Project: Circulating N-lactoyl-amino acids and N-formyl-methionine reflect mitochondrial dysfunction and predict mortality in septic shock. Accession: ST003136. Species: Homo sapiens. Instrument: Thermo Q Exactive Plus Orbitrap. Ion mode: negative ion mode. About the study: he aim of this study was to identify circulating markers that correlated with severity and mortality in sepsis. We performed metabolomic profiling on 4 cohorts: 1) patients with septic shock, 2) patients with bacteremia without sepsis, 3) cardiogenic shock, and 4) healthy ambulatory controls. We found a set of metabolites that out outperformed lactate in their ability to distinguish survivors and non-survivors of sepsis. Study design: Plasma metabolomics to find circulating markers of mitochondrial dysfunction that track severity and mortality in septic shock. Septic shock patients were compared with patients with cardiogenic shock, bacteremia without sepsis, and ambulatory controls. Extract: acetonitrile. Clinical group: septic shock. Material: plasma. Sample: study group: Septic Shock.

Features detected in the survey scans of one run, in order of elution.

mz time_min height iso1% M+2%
312.094 5.09 4.5e5 - -
89.028 5.09 4.4e5 - -
143.023 5.09 3.3e5 - -
89.053 5.09 3.1e5 - -
325.125 5.09 3.1e5 - -
477.116 5.09 2.7e5 - -
86.025 5.09 2.6e5 - -
285.134 5.09 2.4e5 - -
159.030 5.09 2.2e5 - -
228.099 5.09 2.2e5 - -
401.145 5.09 1.8e5 - -
195.051 5.09 1.8e5 - -
278.118 5.09 1.7e5 - -
158.046 5.09 1.7e5 - -
286.039 5.09 1.7e5 - -
89.028 5.09 1.6e5 - -
100.991 5.09 1.5e5 - -
178.037 5.09 1.4e5 - -
93.010 5.09 1.4e5 - -
72.009 5.09 1.3e5 - -
216.099 5.11 1.1e6 - -
249.062 5.11 9.8e5 - -
319.115 5.11 5.0e5 - -
473.123 5.11 4.4e5 - -
201.038 5.11 3.4e5 - -
318.114 5.11 3.2e5 - -
173.093 5.11 2.7e5 - -
93.046 5.11 2.6e5 - -
73.019 5.11 1.9e5 - -
234.081 5.11 1.5e5 - -
342.123 5.13 1.1e6 21 -
270.062 5.13 9.1e5 31 -
348.143 5.13 6.9e5 - -
162.059 5.13 5.2e5 - -
109.041 5.13 4.3e5 - -
171.066 5.13 3.3e5 - -
120.057 5.13 3.1e5 - -
207.051 5.13 3.1e5 - -
505.147 5.13 2.0e5 - -
222.070 5.13 1.4e5 - -
308.081 5.13 1.4e5 - -
153.092 5.15 9.8e5 - -
565.301 5.15 4.2e5 - -
301.067 5.15 3.4e5 - -
399.127 5.15 3.1e5 - -
325.135 5.15 2.2e5 - -
215.135 5.15 2.1e5 - -
157.123 5.15 1.9e5 - -
445.156 5.15 1.9e5 - -
178.975 5.15 1.8e5 - -
277.087 5.15 1.6e5 - -
371.160 5.17 1.2e6 - -
310.097 5.17 1.2e6 - -
166.062 5.17 1.1e6 - -
202.120 5.17 1.1e6 - -
75.000 5.17 1.1e6 - -
97.030 5.17 8.4e5 - -
148.052 5.17 7.8e5 - -
99.009 5.17 7.7e5 - -
225.062 5.17 7.5e5 - -
111.045 5.17 7.3e5 - -
244.094 5.17 7.3e5 - -
104.035 5.17 7.3e5 - -
388.071 5.17 6.6e5 - -
183.070 5.17 6.6e5 - -
217.037 5.17 6.3e5 - -
377.145 5.17 5.9e5 - -
316.117 5.17 5.8e5 - -
153.017 5.17 5.7e5 - -
76.040 5.17 5.0e5 - -
553.189 5.17 4.9e5 - -
310.658 5.17 4.5e5 - -
159.077 5.17 4.4e5 - -
231.082 5.17 4.1e5 - -
77.016 5.17 4.0e5 - -
353.109 5.17 3.8e5 - -
127.040 5.17 3.6e5 - -
81.035 5.17 3.3e5 - -
261.059 5.17 3.2e5 - -
547.169 5.17 3.0e5 - -
173.045 5.17 2.9e5 - -
94.039 5.17 2.7e5 - -
364.137 5.17 2.6e5 - -
227.079 5.17 2.6e5 - -
283.104 5.17 2.3e5 - -
112.040 5.17 1.9e5 - -
183.061 5.17 1.9e5 - -
210.071 5.17 1.8e5 - -
235.082 5.17 1.7e5 - -
153.059 5.17 1.6e5 - -
237.092 5.17 1.6e5 - -
267.079 5.17 1.5e5 - -
84.009 5.17 1.4e5 - -
327.100 5.17 1.4e5 - -
73.030 5.19 1.3e6 - -
117.038 5.19 1.2e6 - -
425.142 5.19 1.1e6 - -
115.040 5.19 8.7e5 - -
227.087 5.19 8.1e5 - -
171.041 5.19 5.9e5 - -
